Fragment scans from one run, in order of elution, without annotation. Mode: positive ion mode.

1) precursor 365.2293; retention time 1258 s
No.,Ion m/z,Abund
1,349.2382,100
2,233.2264,20
3,335.1782,15
4,350.2115,11
5,181.1397,6
6,307.2655,5
7,253.1376,5

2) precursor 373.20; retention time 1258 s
No.,Ion m/z,Abund
1,355.1481,100
2,265.0268,54
3,327.1803,32
4,337.2186,17
5,299.2002,16
6,263.1510,16
7,354.1568,15
8,285.1798,15
9,283.3232,12
10,281.2579,12
11,341.3120,10
12,315.2908,9
13,325.2798,9
14,221.1844,8
15,259.1381,7
16,235.2264,7
17,233.1715,7
18,301.1223,7

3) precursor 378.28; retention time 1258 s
No.,Ion m/z,Abund
1,229.0986,100
2,361.1189,23
3,327.0368,16
4,289.0424,11
5,325.1219,11
6,333.1237,10
7,215.0976,10
8,342.2074,9
9,358.8584,7
10,360.1615,7
11,341.3374,6
12,233.2672,5
13,242.9344,5
14,155.0642,4
15,345.1989,4
16,239.0829,4

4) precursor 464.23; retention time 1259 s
No.,Ion m/z,Abund
1,419.0290,100
2,446.9355,93
3,446.3289,57
4,429.1751,51
5,403.9897,39
6,331.9951,39
7,447.5139,38
8,250.9164,38
9,383.3157,33
10,289.1675,28
11,428.4949,27
12,414.1246,26
13,382.2439,25
14,387.2940,24
15,401.2421,19
16,373.2514,19
17,367.2104,18
18,427.1400,17

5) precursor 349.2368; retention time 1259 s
No.,Ion m/z,Abund
1,331.1692,100
2,275.1303,85
3,299.2631,58
4,313.2556,52
5,317.1492,31
6,281.2373,22
7,257.1600,18
8,239.1832,16
9,182.9662,10
10,171.0167,10
11,253.1269,9
12,276.2394,9
13,263.1878,8
14,159.1788,8
15,295.1842,7
16,181.1604,6
17,161.1479,5
18,172.9970,5

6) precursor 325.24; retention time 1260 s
No.,Ion m/z,Abund
1,269.1507,100
2,155.0523,90
3,251.0479,52
4,307.1725,30
5,268.1991,19
6,223.2173,18
7,233.2337,13
8,205.1470,12
9,215.0490,8
10,289.3207,7
11,279.2335,5
12,196.9530,4
13,135.1314,4
14,265.1966,4
15,121.0929,4

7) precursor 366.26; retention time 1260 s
No.,Ion m/z,Abund
1,349.2368,100
2,335.2864,14
3,348.3928,11
4,331.1504,8
5,284.2440,7
6,307.2501,5

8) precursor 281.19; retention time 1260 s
No.,Ion m/z,Abund
1,263.1240,100
2,249.1288,66
3,239.2598,25
4,253.2023,20
5,237.2635,13
6,197.0625,12
7,221.0147,12
8,183.1222,10
9,213.2616,10
10,235.1815,9
11,211.2334,8
12,199.1655,8
13,207.2538,7
14,193.0368,6
15,225.2003,6
16,245.2003,6

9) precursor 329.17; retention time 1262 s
No.,Ion m/z,Abund
1,311.1400,100
2,297.0864,62
3,255.1503,35
4,185.0342,21
5,247.0613,15
6,128.9542,15
7,279.0620,15
8,207.1402,13
9,221.1649,12
10,261.1748,12
11,237.2986,11
12,211.1991,10
13,174.9362,10
14,147.0072,10
15,181.0658,9
16,251.2386,9
17,263.0350,8
18,231.1410,8

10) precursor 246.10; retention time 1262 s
No.,Ion m/z,Abund
1,228.0528,100
2,204.9550,67
3,204.1836,30
4,164.0141,28
5,237.1884,22
6,227.2103,21
7,203.0528,20
8,171.9865,18
9,199.2461,14
10,209.1108,14
11,185.0438,10
12,187.0810,10
13,218.1966,8
14,166.0720,7
15,95.1148,7
16,189.1976,7
17,230.8349,7
18,160.0370,5

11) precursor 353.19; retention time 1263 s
No.,Ion m/z,Abund
1,299.1675,100
2,335.1690,59
3,317.1089,39
4,281.1373,22
5,263.0868,10
6,171.0825,7
7,303.1187,4

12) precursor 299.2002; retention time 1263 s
No.,Ion m/z,Abund
1,281.1790,100
2,263.1234,47
3,239.1229,24
4,253.1794,20
5,185.1721,11
6,199.1800,10
7,197.0950,10
8,229.1065,9
9,211.0400,9
10,257.1011,9
11,171.0640,9
12,221.0331,8
13,271.0536,7
14,225.0454,6
15,207.1395,6
16,183.0711,6
17,157.0054,6
18,144.9994,5

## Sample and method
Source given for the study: sea water
Acquired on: TSQ Vantage (Thermo Scientific)
Method: reverse phase LC, TSQ Vantage SRM, ESI
Setting: coastal bay, surface water
Material: surface seawater
Data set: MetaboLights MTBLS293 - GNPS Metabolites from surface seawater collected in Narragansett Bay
